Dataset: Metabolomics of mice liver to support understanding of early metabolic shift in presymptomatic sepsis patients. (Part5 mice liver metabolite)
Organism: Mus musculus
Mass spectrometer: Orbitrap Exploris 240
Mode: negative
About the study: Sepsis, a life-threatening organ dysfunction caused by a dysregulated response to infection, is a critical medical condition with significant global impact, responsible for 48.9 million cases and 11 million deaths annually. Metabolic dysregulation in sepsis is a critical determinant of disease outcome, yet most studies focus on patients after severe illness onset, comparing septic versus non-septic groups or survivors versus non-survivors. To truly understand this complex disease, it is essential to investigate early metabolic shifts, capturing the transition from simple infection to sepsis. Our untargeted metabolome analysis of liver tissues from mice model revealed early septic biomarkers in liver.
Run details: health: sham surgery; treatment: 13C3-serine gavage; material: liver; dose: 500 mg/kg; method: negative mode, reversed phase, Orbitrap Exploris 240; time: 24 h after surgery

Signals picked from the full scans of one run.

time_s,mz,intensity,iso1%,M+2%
61,130.984,1.4e6,11,15
61,272.959,1.3e6,26,28
61,207.931,1.1e6,3,-
61,146.961,6.2e5,-,-
61,288.936,5.0e5,14,14
61,304.908,4.6e5,19,21
62,170.833,3.7e5,-,-
64,68.996,6.7e5,-,-
64,213.086,1.2e6,-,-
64,145.098,6.0e5,-,-
65,96.970,9.7e6,-,-
65,112.986,9.1e6,2,-
65,128.960,4.6e6,-,-
65,164.957,1.8e6,-,-
65,280.908,1.3e6,-,-
65,264.934,1.3e6,-,-
65,180.931,1.1e6,-,-
65,270.900,9.0e5,-,-
65,196.947,7.3e5,-,-
65,180.973,6.9e5,4,-
65,178.880,4.1e5,-,-
66,155.874,1.5e6,-,-
66,102.957,3.8e5,-,-
67,197.808,6.0e7,-,-
67,195.811,5.1e7,-,-
67,199.805,2.8e7,-,-
67,160.842,1.1e7,2,105
67,201.802,6.0e6,-,-
67,164.836,3.6e6,2,12
67,104.035,2.5e6,4,-
67,132.868,2.2e6,-,-
67,134.865,1.8e6,-,-
67,196.811,1.2e6,-,-
67,207.837,1.1e6,-,-
67,205.840,1.1e6,-,-
67,136.863,7.4e5,-,-
67,158.847,6.3e5,-,-
67,163.847,4.8e5,-,-
67,161.850,4.1e5,-,-
67,216.135,3.9e5,-,-
68,124.007,1.4e7,3,5
68,132.030,5.2e6,5,-
68,255.822,5.1e5,-,-
68,131.046,4.6e5,-,-
68,257.819,4.5e5,-,-
68,110.985,3.8e6,-,-
68,78.959,3.2e6,-,-
68,154.062,2.1e6,6,-
68,235.850,1.1e6,-,-
68,147.030,5.6e5,-,-
68,249.022,5.5e5,-,-
69,231.932,2.2e7,-,-
69,187.942,1.8e7,-,-
69,232.931,2.4e6,17,1
69,188.942,1.8e6,15,-
69,193.035,1.6e6,8,-
69,191.020,1.2e6,7,-
69,229.937,1.1e6,-,-
69,157.931,1.0e6,-,-
69,185.947,9.1e5,-,-
69,143.952,9.0e5,-,-
69,228.064,7.1e5,-,-
69,233.930,6.7e5,5,-
69,175.942,6.6e5,-,-
69,168.043,6.4e5,-,-
69,189.940,5.2e5,-,-
69,141.936,4.9e5,-,-
69,186.934,4.8e5,-,-
69,103.004,3.8e5,-,-
69,229.012,8.5e5,-,-
69,218.078,4.0e5,-,-
69,191.067,3.9e5,-,-
70,324.094,1.7e6,13,-
70,68.996,8.4e5,-,-
70,161.057,4.4e5,-,-
71,195.051,4.3e7,8,1
71,145.062,4.6e6,5,-
71,177.040,9.2e5,-,-
71,127.051,3.6e5,-,-
71,74.025,4.8e5,-,-
72,118.051,3.1e6,4,-
72,175.072,2.1e6,6,-
72,173.104,1.0e6,9,-
72,113.024,8.0e5,-,-
72,202.084,7.5e5,24,-
72,298.115,6.4e5,-,-
72,124.991,4.0e5,-,-
73,146.046,2.0e7,6,-
73,165.041,1.2e7,6,1
73,89.024,6.2e6,7,3
73,245.043,4.0e6,7,1
73,219.062,1.8e6,9,-
73,151.077,9.9e5,-,-
73,189.052,8.4e5,-,-
73,147.030,4.5e5,-,-
73,171.041,3.8e5,-,-
73,179.056,1.6e7,13,5
73,367.105,7.0e6,26,15
73,225.062,3.1e6,14,7
73,71.014,2.6e6,8,-
